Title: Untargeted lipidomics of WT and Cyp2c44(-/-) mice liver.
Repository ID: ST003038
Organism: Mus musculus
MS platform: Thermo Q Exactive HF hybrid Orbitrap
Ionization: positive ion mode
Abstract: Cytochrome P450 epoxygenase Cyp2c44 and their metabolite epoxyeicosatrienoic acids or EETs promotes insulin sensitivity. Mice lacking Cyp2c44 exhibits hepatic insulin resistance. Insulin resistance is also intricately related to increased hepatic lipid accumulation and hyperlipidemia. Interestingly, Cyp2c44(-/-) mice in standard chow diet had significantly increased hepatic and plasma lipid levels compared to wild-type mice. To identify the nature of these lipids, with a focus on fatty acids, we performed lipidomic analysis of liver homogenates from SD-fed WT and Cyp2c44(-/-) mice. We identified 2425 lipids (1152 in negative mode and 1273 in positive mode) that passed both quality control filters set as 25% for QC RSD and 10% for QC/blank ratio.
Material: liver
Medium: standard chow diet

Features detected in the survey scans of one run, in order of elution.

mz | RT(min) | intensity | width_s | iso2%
454.3512 | 5.43 | 1.1e6 | 9 | -
644.4093 | 5.43 | 1.1e6 | 4 | -
468.3076 | 5.43 | 1.0e6 | 7 | -
544.3359 | 5.45 | 1.0e7 | 5 | -
303.2317 | 5.45 | 7.0e6 | 7 | -
452.3729 | 5.45 | 4.7e6 | 5 | -
560.3110 | 5.45 | 3.5e6 | 4 | -
638.4033 | 5.45 | 1.9e6 | 6 | -
676.4193 | 5.45 | 1.1e6 | 13 | -
360.3621 | 5.45 | 1.0e6 | 4 | -
530.3231 | 5.47 | 2.1e6 | 6 | -
924.4738 | 5.47 | 1.4e6 | 9 | -
324.2897 | 5.49 | 1.0e7 | 5 | -
606.3758 | 5.49 | 1.0e7 | 6 | -
626.3673 | 5.49 | 4.6e6 | 6 | 7
624.3872 | 5.49 | 1.6e6 | 5 | -
464.3725 | 5.49 | 1.5e6 | 5 | -
344.2582 | 5.49 | 1.0e6 | 4 | -
505.4463 | 5.49 | 1.0e6 | 5 | -
694.4301 | 5.51 | 2.7e6 | 6 | -
576.3297 | 5.51 | 1.3e6 | 6 | -
444.3836 | 5.51 | 1.0e6 | 4 | -
440.3726 | 5.52 | 2.9e6 | 6 | -
632.3930 | 5.52 | 2.6e6 | 4 | -
652.4189 | 5.52 | 1.3e6 | 9 | -
327.2895 | 5.52 | 1.1e6 | 5 | -
346.2224 | 5.52 | 9.9e5 | 60 | -
352.3202 | 5.54 | 1.5e6 | 6 | -
460.2889 | 5.54 | 1.0e6 | 5 | -
620.3930 | 5.55 | 5.1e6 | 7 | -
933.5959 | 5.55 | 2.4e6 | 7 | 16
598.3865 | 5.55 | 1.7e6 | 4 | -
552.3285 | 5.55 | 1.6e6 | 9 | -
409.3308 | 5.55 | 1.3e6 | 7 | -
420.3104 | 5.57 | 4.0e6 | 4 | -
1438.9078 | 5.57 | 3.4e6 | 4 | -
502.2894 | 5.57 | 2.5e6 | 8 | -
339.2893 | 5.57 | 2.2e6 | 8 | -
506.3233 | 5.57 | 2.2e6 | 5 | -
508.3393 | 5.57 | 1.9e6 | 5 | -
